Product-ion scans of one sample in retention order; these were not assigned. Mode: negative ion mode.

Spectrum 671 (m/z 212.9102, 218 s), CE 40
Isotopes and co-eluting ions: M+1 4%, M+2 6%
> 20 %:
118.9229 / 212.9107
5–20 %:
192.9906 / 68.9942
≤ 5 %:
164.9962 / 112.9842 / 116.9942

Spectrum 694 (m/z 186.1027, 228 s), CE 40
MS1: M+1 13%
> 20 %:
186.1028
5–20 %:
115.9194 / 170.0716 / 99.9243 / 145.0755
≤ 5 %:
158.8917 / 142.8966 / 116.9943 / 61.9867 / 166.9915 / 100.9238 / 92.9940

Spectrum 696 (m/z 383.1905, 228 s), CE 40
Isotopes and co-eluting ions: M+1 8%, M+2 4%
> 20 %:
116.9272 / 383.1910 / 99.9244 / 115.9193

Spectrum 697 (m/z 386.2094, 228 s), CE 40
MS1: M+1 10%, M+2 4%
> 20 %:
116.9272 / 386.2099 / 99.9243 / 115.9193
≤ 5 %:
199.8501 / 151.1646 / 118.9252

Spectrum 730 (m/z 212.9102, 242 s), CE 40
> 20 %:
118.9229 / 212.9105
5–20 %:
192.9902 / 68.9942 / 112.9841
≤ 5 %:
116.9945 / 164.9960 / 144.9894

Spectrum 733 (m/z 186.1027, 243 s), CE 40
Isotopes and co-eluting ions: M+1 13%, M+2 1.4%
> 20 %:
186.1029 / 115.9193
5–20 %:
170.0714 / 99.9243 / 145.0760
≤ 5 %:
142.8963 / 61.9865 / 158.8918 / 116.9273 / 101.9226 / 70.0704 / 67.0310

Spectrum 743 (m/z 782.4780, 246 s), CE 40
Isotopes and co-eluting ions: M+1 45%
> 20 %:
327.2316 / 275.2015 / 283.2416 / 78.9575 / 782.4883
5–20 %:
242.9907 / 238.0805 / 271.8558 / 290.1828 / 84.0675 / 115.9194 / 183.0228

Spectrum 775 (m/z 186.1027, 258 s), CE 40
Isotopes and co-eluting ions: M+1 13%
> 20 %:
186.1029 / 115.9195 / 170.0717
5–20 %:
99.9243 / 145.0760 / 158.8925
≤ 5 %:
142.8973 / 61.9866 / 92.9944 / 166.9925 / 127.8883 / 81.9925 / 72.9326

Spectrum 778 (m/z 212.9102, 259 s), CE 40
> 20 %:
118.9229 / 212.9106
5–20 %:
192.9902
≤ 5 %:
164.9959 / 68.9941 / 112.9840 / 172.9848

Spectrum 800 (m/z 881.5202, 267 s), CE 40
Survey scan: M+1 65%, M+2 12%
> 20 %:
881.5239 / 78.9575 / 241.0128 / 279.2321
5–20 %:
152.9947 / 96.9684 / 224.2845 / 281.2484 / 64.0091 / 183.9800 / 90.8746

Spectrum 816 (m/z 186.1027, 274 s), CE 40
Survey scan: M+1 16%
> 20 %:
186.1029 / 170.0717
5–20 %:
115.9195 / 99.9245 / 145.0758
≤ 5 %:
142.8973 / 158.8923 / 116.9943 / 101.9230 / 61.9868 / 127.8879 / 50.0751 / 149.1591 / 63.9819

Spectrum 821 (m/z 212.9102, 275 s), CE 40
> 20 %:
118.9229 / 212.9103
5–20 %:
192.9903
≤ 5 %:
68.9941 / 112.9843 / 116.9942 / 164.9962 / 152.9945

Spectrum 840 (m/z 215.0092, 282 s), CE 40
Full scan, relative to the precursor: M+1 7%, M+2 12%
> 20 %:
215.0099
5–20 %:
144.0080 / 194.9869 / 166.9914
≤ 5 %:
195.0069 / 116.9942 / 128.9946 / 120.9210 / 171.0192 / 115.9191 / 175.0000 / 126.9981 / 130.9929 / 68.9943

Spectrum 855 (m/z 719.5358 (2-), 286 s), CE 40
> 20 %:
659.5156 / 168.0420

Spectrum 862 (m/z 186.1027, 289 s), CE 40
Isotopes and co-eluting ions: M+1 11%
> 20 %:
186.1028
5–20 %:
170.0715 / 115.9194 / 99.9244 / 145.0759
≤ 5 %:
116.9943 / 127.8883 / 92.9944 / 142.8973 / 158.8921 / 61.9868 / 103.9626 / 166.9918

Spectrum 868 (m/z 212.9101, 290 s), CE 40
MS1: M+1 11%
> 20 %:
118.9229 / 212.9103
5–20 %:
192.9907 / 68.9942
≤ 5 %:
152.9950 / 164.9957 / 172.9848 / 116.9945 / 144.9894 / 112.9843

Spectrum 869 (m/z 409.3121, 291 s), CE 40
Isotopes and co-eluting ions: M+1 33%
> 20 %:
409.3125
≤ 5 %:
393.2820 / 188.9962 / 68.9942 / 147.9974 / 62.9568

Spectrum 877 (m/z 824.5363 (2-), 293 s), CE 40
> 20 %:
764.5197 / 279.2327
5–20 %:
227.2015 / 228.2046 / 328.2369 / 277.2169 / 327.2333 / 329.2386
≤ 5 %:
763.5164 / 229.2085 / 168.0417

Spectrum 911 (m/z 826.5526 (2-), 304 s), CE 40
> 20 %:
766.5325 / 279.2328 / 280.2368
5–20 %:
278.2214 / 281.2407 / 277.2174 / 765.5352
≤ 5 %:
1283.3364 / 826.5590

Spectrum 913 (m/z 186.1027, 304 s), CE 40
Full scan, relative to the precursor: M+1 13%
> 20 %:
186.1029
5–20 %:
170.0711 / 115.9197 / 99.9244
≤ 5 %:
127.8879 / 116.9942 / 145.0760 / 158.8922 / 166.9917 / 111.8923 / 178.0064 / 177.9914 / 113.9249 / 70.0669

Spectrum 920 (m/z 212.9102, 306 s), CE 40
> 20 %:
118.9229 / 212.9105
5–20 %:
192.9899 / 112.9844
≤ 5 %:
144.9894 / 164.9957 / 68.9942 / 173.0020 / 172.9848 / 193.0084

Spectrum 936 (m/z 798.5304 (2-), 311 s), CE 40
> 20 %:
738.5098 / 303.2325 / 227.2018
5–20 %:
255.2331 / 279.2323
≤ 5 %:
798.5268 / 275.2013 / 251.2024 / 224.0695 / 168.0417 / 452.2810

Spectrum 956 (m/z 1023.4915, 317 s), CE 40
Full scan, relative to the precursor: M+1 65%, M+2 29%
> 20 %:
91.9298 / 90.9319 / 149.9359 / 90.9222 / 193.9266 / 107.9248 / 109.9405
5–20 %:
93.9453 / 89.9241 / 192.9283 / 105.9458 / 147.9196 / 919.9498 / 108.9328

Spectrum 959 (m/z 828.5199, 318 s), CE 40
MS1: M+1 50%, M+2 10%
> 20 %:
327.2333 / 828.5262 / 283.2427 / 78.9576
5–20 %:
518.2953 / 199.2095 / 241.9275 / 211.9375 / 288.1162 / 331.1041 / 479.1692 / 619.3300 / 777.5300 / 127.8375

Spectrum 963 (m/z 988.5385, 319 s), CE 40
> 20 %:
115.9194 / 158.9745
≤ 5 %:
99.9242

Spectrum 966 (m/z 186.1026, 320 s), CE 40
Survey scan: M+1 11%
> 20 %:
186.1028
5–20 %:
170.0709 / 142.8972 / 97.9299 / 116.9943 / 145.0764 / 158.8921 / 166.9920
≤ 5 %:
99.9248 / 133.8581 / 52.0741 / 92.9947

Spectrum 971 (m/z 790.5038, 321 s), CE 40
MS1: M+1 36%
> 20 %:
327.2343 / 255.2340 / 790.5105 / 78.9574
5–20 %:
323.9345 / 439.9375 / 410.4260 / 57.9277 / 167.8496

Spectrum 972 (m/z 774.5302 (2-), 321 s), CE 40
> 20 %:
714.5097 / 227.2014 / 279.2327
5–20 %:
253.2175 / 227.2235 / 227.1793 / 168.0416
≤ 5 %:
1354.1866

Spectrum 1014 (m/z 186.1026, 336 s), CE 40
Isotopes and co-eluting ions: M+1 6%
> 20 %:
186.1029
5–20 %:
170.0712 / 115.9192
≤ 5 %:
99.9241 / 145.0760 / 116.9943 / 166.9921 / 158.8918 / 70.0646 / 123.0208 / 92.9938 / 88.0512

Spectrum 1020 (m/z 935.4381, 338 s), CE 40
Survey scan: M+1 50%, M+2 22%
> 20 %:
78.9575 / 579.2031
5–20 %:
196.0370 / 843.4297 / 279.2333 / 535.2119 / 270.9666 / 627.2073 / 140.0104 / 476.2786 / 477.2806 / 194.0232 / 533.1972
≤ 5 %:
252.9566

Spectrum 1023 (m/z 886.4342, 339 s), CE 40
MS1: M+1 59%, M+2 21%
> 20 %:
78.9575 / 196.8945 / 99.9243 / 886.4306 / 179.8916 / 279.2334
5–20 %:
868.4182 / 826.3915 / 542.2011 / 115.9193 / 152.9945 / 180.8991 / 114.9479 / 141.9590

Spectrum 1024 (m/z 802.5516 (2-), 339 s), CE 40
> 20 %:
742.5318 / 279.2326 / 280.2361
5–20 %:
253.2176 / 254.2209 / 281.2396 / 741.5305
≤ 5 %:
255.2241 / 740.5338 / 802.5430

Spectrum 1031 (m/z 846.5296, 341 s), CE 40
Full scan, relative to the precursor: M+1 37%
> 20 %:
327.2331 / 281.2484 / 846.5323 / 283.2425 / 78.9574
5–20 %:
536.3003 / 152.9949 / 178.0520 / 243.7547 / 264.7458 / 394.3362

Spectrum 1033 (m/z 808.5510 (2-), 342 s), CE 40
> 20 %:
748.5313 / 327.2328 / 721.4812 / 281.2494
5–20 %:
152.9944 / 283.2428 / 417.2424 / 438.2978 / 789.4247
≤ 5 %:
168.0430 / 391.0526 / 534.5651 / 521.4052 / 201.2741

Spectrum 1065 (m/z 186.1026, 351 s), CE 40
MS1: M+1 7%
> 20 %:
186.1028 / 170.0717
5–20 %:
145.0758
≤ 5 %:
115.9193 / 99.9243 / 116.9947 / 97.9298 / 142.8967 / 92.9940 / 124.9109

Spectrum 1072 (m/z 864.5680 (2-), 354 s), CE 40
> 20 %:
804.5484
5–20 %:
267.2332 / 327.2323 / 268.2367 / 328.2370 / 864.5786 / 803.5453 / 329.2401
≤ 5 %:
804.6994 / 283.2431 / 269.2395 / 284.2462 / 168.0422 / 1654.0707

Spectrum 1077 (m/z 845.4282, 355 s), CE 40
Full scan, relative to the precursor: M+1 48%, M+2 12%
> 20 %:
845.4326 / 78.9574 / 179.8918 / 196.8943 / 115.9192
5–20 %:
255.2347 / 99.9248 / 116.9272 / 279.2325 / 152.9945 / 353.7357 / 182.9003 / 108.9569

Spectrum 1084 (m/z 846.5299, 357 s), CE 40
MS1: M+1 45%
> 20 %:
327.2338 / 281.2482 / 78.9576
5–20 %:
283.2425 / 751.4498 / 709.8627 / 611.0096 / 420.8845 / 332.9489 / 424.8369 / 196.8940 / 179.8915

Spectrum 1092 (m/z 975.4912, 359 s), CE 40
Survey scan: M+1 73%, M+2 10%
> 20 %:
91.9299 / 90.9320 / 149.9358 / 193.9262 / 90.9221 / 107.9248 / 93.9457 / 109.9406 / 192.9280
5–20 %:
147.9203 / 89.9243 / 105.9190 / 95.8574

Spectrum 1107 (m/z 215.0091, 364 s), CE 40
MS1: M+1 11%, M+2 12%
> 20 %:
215.0099
5–20 %:
144.0078 / 194.9870 / 166.9921 / 116.9944
≤ 5 %:
128.9944 / 195.0069 / 175.0006 / 171.0194 / 126.9991 / 144.9899 / 123.9538 / 70.9922

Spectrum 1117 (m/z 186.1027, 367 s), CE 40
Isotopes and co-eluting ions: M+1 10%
> 20 %:
186.1028
5–20 %:
170.0713 / 115.9193 / 99.9241 / 116.9944
≤ 5 %:
145.0756 / 142.8966 / 158.8918 / 166.9922 / 85.0428

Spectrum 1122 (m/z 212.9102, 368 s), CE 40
> 20 %:
118.9229 / 212.9106
5–20 %:
192.9905 / 164.9960 / 68.9942
≤ 5 %:
173.0017 / 144.9895 / 112.9843 / 116.9945

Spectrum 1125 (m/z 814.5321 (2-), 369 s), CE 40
> 20 %:
814.5334 / 328.2367 / 327.2334 / 306.2522
5–20 %:
305.2486 / 329.2408 / 283.2422 / 284.2460 / 754.5335 / 307.2560 / 279.2303
≤ 5 %:
504.3045 / 303.2313 / 1621.4388

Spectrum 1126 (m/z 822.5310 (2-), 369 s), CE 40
> 20 %:
822.5306 / 303.2327 / 281.2478
5–20 %:
255.2328 / 329.2492 / 762.5660 / 152.9947 / 790.5104
≤ 5 %:
735.4879 / 413.0784 / 327.2355 / 122.9838 / 940.3740 / 289.3736

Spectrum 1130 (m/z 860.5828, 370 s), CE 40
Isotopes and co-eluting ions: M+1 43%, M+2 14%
> 20 %:
800.5633 / 327.2335 / 78.9576
5–20 %:
283.2430 / 490.3276 / 427.4677 / 210.9070 / 222.2108 / 119.9108 / 126.9154

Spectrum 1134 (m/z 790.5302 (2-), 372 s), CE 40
> 20 %:
790.5355 / 327.2339 / 330.2526 / 255.2332
5–20 %:
279.2322 / 329.2488 / 280.2362 / 331.2559 / 730.5361 / 281.2390 / 140.0097 / 480.3115
≤ 5 %:
283.2431 / 239.2377

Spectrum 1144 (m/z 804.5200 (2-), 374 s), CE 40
> 20 %:
804.5203 / 327.2333
5–20 %:
283.2425 / 494.2878
≤ 5 %:
239.2372 / 744.5554 / 1530.1992 / 728.2570 / 375.2322 / 772.4900 / 165.9892 / 588.9731 / 766.6966 / 122.9838

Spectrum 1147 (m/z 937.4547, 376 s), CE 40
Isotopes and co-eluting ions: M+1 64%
> 20 %:
78.9575 / 579.2023
5–20 %:
196.0372 / 845.4398 / 629.2232 / 535.2118 / 270.9662 / 194.0217 / 288.9764 / 252.9567 / 279.2338 / 155.9018
≤ 5 %:
551.2101 / 140.0111

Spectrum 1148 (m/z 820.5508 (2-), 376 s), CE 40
> 20 %:
760.5311 / 327.2331
5–20 %:
283.2424 / 255.2333 / 450.2996 / 269.2482 / 152.9946 / 733.4886 / 116.9267
≤ 5 %:
444.9378 / 513.6806 / 1076.2979 / 432.2888 / 296.7719

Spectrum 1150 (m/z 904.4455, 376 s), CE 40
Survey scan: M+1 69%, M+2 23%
> 20 %:
78.9575 / 904.4439 / 196.8942 / 179.8912 / 99.9242 / 115.9192
5–20 %:
842.4323 / 560.2114 / 122.9837 / 180.8989 / 116.9271 / 886.4222 / 502.2103 / 194.9142

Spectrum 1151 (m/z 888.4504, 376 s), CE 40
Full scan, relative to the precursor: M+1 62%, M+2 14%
> 20 %:
78.9575 / 196.8942 / 888.4550 / 99.9243 / 279.2333 / 179.8910 / 870.4408 / 828.4106
5–20 %:
115.9194 / 152.9943 / 141.9588 / 542.1992 / 180.8992 / 196.0367

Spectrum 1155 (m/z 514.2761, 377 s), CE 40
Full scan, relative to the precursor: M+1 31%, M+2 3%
> 20 %:
99.9244 / 116.9272 / 115.9194 / 514.2759
5–20 %:
485.2729 / 145.9299
≤ 5 %:
131.9142

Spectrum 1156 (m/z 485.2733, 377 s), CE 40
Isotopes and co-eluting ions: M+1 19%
> 20 %:
115.9194 / 116.9272 / 485.2730
5–20 %:
99.9243

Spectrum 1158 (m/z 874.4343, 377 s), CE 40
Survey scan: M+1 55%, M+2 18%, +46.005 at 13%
> 20 %:
78.9575 / 196.8943 / 874.4373 / 267.2338 / 179.8911 / 99.9244
5–20 %:
327.2342 / 115.9196 / 152.9952 / 279.2341 / 530.2004 / 814.5428 / 814.3939 / 180.9000

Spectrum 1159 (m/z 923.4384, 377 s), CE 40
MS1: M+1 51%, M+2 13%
> 20 %:
78.9575 / 567.2030 / 116.9271
5–20 %:
196.0377 / 831.4320 / 523.2124 / 521.1978 / 627.2051 / 288.9773 / 270.9644 / 539.2074 / 267.2340 / 464.2804 / 187.8918

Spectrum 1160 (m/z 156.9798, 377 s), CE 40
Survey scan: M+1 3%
> 20 %:
113.9249
≤ 5 %:
114.9328

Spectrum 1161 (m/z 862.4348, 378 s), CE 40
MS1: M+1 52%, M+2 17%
> 20 %:
78.9575 / 862.4334 / 115.9195 / 196.8939 / 99.9242 / 179.8916 / 802.3873
5–20 %:
281.2488 / 158.9748 / 844.4268 / 152.9950 / 279.2334 / 141.9589 / 116.9277

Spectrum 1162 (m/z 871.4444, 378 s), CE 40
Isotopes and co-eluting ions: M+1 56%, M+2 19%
> 20 %:
871.4330 / 78.9575 / 115.9192 / 255.2340
5–20 %:
196.8947 / 116.9273 / 356.2378 / 334.7113 / 87.0396 / 319.6946 / 99.9237

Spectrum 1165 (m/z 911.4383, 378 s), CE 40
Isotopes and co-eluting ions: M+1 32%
> 20 %:
78.9575
5–20 %:
819.4321 / 579.1982 / 581.2171 / 196.0373 / 288.9773 / 281.2493 / 537.2321 / 553.2185 / 535.2099 / 131.0196 / 524.3976 / 274.2696

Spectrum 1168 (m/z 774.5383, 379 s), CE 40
> 20 %:
327.2336 / 267.2332 / 78.9575 / 283.2430
5–20 %:
464.2791 / 281.2495 / 140.0108 / 282.2518 / 196.0378
≤ 5 %:
59.0123 / 229.1959 / 122.0001

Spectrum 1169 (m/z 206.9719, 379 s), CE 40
> 20 %:
162.9820 / 118.9917 / 164.8947 / 75.0016
5–20 %:
206.9714 / 186.9978 / 166.9921 / 116.9941 / 92.9943 / 136.9845
≤ 5 %:
99.9241 / 68.9940 / 186.9830 / 102.9983

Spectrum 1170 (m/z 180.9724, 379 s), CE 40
> 20 %:
136.9825 / 92.9923
5–20 %:
180.9727 / 68.9940
≤ 5 %:
132.9893 / 96.9586 / 160.9851 / 140.9954 / 161.0020

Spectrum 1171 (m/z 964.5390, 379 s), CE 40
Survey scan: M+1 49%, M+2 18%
> 20 %:
115.9194 / 158.9745

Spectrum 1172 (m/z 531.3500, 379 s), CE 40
> 20 %:
162.8925
5–20 %:
531.3520 / 115.9195 / 161.8929 / 99.9243 / 69.0170 / 116.9270 / 61.0086 / 116.9196
≤ 5 %:
128.8346

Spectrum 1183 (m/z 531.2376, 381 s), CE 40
> 20 %:
162.8926 / 531.2394
5–20 %:
161.8937 / 416.8275 / 228.2740 / 222.0046 / 236.2069

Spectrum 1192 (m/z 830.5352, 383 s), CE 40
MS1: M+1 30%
> 20 %:
327.2336 / 830.5395 / 283.2434 / 78.9576
5–20 %:
632.0861 / 627.6219 / 777.3799

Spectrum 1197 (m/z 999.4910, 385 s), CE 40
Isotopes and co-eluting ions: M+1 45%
> 20 %:
149.9355 / 90.9320 / 91.9297 / 193.9264 / 90.9222 / 107.9249
5–20 %:
93.9456 / 109.9407 / 89.9245 / 114.0422 / 129.1553 / 163.9872 / 279.3484 / 296.2642

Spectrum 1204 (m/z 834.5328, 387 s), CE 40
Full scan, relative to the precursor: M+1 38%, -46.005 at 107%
> 20 %:
327.2330 / 78.9574 / 834.5366 / 269.2495 / 774.5502 / 303.2330 / 283.2401 / 747.5091 / 283.2675 / 218.8492
5–20 %:
419.2609 / 604.0542 / 152.9944

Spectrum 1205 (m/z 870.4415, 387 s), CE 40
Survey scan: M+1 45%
> 20 %:
78.9575 / 196.8950 / 179.8912 / 870.4354 / 526.2056 / 99.9242
5–20 %:
852.4327 / 810.4014 / 141.9587 / 640.0305 / 725.1611 / 849.5620 / 299.2550 / 661.3751

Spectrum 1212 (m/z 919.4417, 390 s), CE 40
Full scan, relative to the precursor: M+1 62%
> 20 %:
78.9575 / 563.2081 / 112.9843
5–20 %:
827.4335 / 214.9394 / 460.2838 / 187.8927 / 538.8568 / 519.2153 / 461.2906 / 736.2082 / 270.9663 / 546.9800 / 68.9941

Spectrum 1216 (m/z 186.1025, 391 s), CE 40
> 20 %:
186.1029
5–20 %:
170.0714 / 116.9945 / 158.8917 / 145.0761 / 142.8971
≤ 5 %:
166.9918 / 92.9941 / 167.8123 / 113.1338 / 60.0326

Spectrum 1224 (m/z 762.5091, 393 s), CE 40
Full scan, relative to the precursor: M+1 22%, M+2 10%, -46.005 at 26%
> 20 %:
301.2174 / 327.2327 / 303.2345 / 281.2490 / 762.5161 / 78.9574 / 255.2331 / 329.2532 / 153.8326 / 424.9851 / 422.8684 / 140.0097 / 216.8604 / 366.4472

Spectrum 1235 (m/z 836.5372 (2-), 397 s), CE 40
> 20 %:
836.5379 / 749.5062 / 152.9947 / 283.2641 / 284.2677 / 285.2707 / 420.2619
5–20 %:
748.5031 / 419.2564 / 776.5585 / 421.2638 / 153.9980 / 255.2327 / 281.2498

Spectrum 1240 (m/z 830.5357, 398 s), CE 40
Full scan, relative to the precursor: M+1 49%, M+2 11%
> 20 %:
327.2334 / 830.5396 / 78.9576 / 283.2434
5–20 %:
520.3070 / 229.1979 / 122.9833 / 748.5430 / 517.6005 / 121.0906 / 507.5163 / 681.7771 / 405.9432

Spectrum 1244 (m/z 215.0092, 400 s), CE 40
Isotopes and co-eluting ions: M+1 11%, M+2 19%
> 20 %:
215.0101
5–20 %:
144.0078 / 166.9918 / 194.9869 / 116.9944 / 128.9944
≤ 5 %:
175.0002 / 195.0055 / 171.0195 / 154.9943 / 147.0055 / 106.9815 / 154.9296 / 109.9391

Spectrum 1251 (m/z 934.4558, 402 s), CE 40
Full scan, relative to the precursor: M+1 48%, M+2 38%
> 20 %:
196.8943 / 78.9575 / 830.4200 / 283.2634 / 179.8915
5–20 %:
99.9242 / 115.9194 / 152.9946 / 141.9593 / 419.2606 / 544.2115 / 505.1110 / 98.9476 / 788.5268

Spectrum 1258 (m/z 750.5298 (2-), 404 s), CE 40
> 20 %:
690.5093 / 227.2013 / 255.2331 / 303.2319
5–20 %:
267.2339 / 284.2691 / 480.3150 / 1289.9684 / 1498.6570 / 279.2341 / 828.7340 / 465.1449
≤ 5 %:
461.9369 / 610.4547

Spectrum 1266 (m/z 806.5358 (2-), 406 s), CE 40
> 20 %:
806.5351 / 327.2330 / 255.2329
5–20 %:
283.2425 / 299.2585 / 1150.7159
≤ 5 %:
761.2740 / 518.5618 / 478.1455 / 558.5567 / 295.5786 / 112.2122

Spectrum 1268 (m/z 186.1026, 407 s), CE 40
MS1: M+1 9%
> 20 %:
186.1028 / 170.0710
5–20 %:
116.9944
≤ 5 %:
145.0762 / 70.0623 / 99.9245 / 158.8916

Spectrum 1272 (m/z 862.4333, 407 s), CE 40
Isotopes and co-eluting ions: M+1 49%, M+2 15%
> 20 %:
78.9575 / 196.8937 / 255.2321 / 179.8915 / 862.4349 / 99.9245
5–20 %:
115.9194 / 518.1993 / 802.3868 / 152.9946 / 844.4302 / 96.9683 / 281.2488 / 114.9476

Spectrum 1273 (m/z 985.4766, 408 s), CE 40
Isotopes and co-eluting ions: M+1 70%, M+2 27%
> 20 %:
78.9575 / 985.4775 / 196.8945 / 179.8906 / 967.4684 / 116.9273 / 115.9194 / 99.9244 / 180.8996
5–20 %:
283.2643 / 806.4283 / 949.4548 / 298.2298 / 679.1376

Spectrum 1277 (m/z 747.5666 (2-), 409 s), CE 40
> 20 %:
283.2640 / 687.5469 / 152.9948 / 419.2579 / 168.0423
5–20 %:
437.2677 / 327.2342
≤ 5 %:
463.2256

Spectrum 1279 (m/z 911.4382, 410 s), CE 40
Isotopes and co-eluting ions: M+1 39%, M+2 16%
> 20 %:
78.9575 / 555.2012
5–20 %:
511.2093 / 196.0372 / 255.2330 / 527.2042 / 283.2663 / 210.8054 / 290.1794 / 199.9931 / 225.7814 / 68.9225 / 119.9602 / 75.0952

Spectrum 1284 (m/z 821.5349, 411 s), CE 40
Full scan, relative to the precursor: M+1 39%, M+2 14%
> 20 %:
821.5396 / 327.2342 / 283.2674 / 152.9945 / 78.9574
5–20 %:
570.8876

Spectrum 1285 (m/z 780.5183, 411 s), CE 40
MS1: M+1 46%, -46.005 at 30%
> 20 %:
303.2333 / 780.5240 / 78.9573
5–20 %:
445.7379 / 162.1373 / 533.9349 / 128.8530

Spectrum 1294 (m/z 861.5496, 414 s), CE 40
> 20 %:
861.5532 / 78.9574 / 281.2484 / 152.9946 / 241.0128
5–20 %:
530.4130 / 279.2328 / 223.0016 / 396.6873 / 405.9650 / 391.9980 / 396.7462 / 108.0439 / 81.8748

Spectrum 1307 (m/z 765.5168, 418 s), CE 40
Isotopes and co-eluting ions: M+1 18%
> 20 %:
328.2369 / 256.2366 / 765.5202 / 329.2401 / 255.2332 / 78.9575 / 327.2335 / 257.2396 / 284.2462 / 330.2430 / 140.0106
5–20 %:
283.2426 / 285.2510 / 454.2857

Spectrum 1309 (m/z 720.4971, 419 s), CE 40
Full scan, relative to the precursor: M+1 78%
> 20 %:
301.2177 / 78.9575 / 720.4987
5–20 %:
436.2843 / 257.2281 / 533.9053 / 646.4287 / 140.0105 / 239.2380 / 302.7687
≤ 5 %:
196.9648 / 253.9845 / 645.4768 / 54.0850

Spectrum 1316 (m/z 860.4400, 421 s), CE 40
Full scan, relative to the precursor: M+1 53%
> 20 %:
78.9575 / 194.9003 / 860.4468 / 255.2337 / 97.9297 / 177.8969
5–20 %:
297.9940 / 152.9948 / 275.9422 / 514.5278 / 385.0356 / 452.6769

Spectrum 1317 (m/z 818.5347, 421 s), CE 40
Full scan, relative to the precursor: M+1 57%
> 20 %:
818.5408 / 327.2336 / 283.2647 / 78.9576 / 255.2334
5–20 %:
360.0912 / 431.8826 / 241.8933 / 293.9393 / 71.0615 / 151.0231

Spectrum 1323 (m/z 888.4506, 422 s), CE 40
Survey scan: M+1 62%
> 20 %:
78.9575 / 196.8942 / 99.9243 / 179.8916 / 281.2484
5–20 %:
888.4395 / 544.2151 / 152.9951 / 828.4099 / 115.9193 / 870.4492 / 284.2685 / 141.9589 / 283.2653

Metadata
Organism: Mus musculus
MS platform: Thermo Q Exactive Plus Orbitrap
Sample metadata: material: heart; genotype: Fgf21 floxed control (wild type); time: 2 weeks post-surgery; treatment: sham surgery (control); method: negative ion mode, reversed phase C18; sample source: Heart
Data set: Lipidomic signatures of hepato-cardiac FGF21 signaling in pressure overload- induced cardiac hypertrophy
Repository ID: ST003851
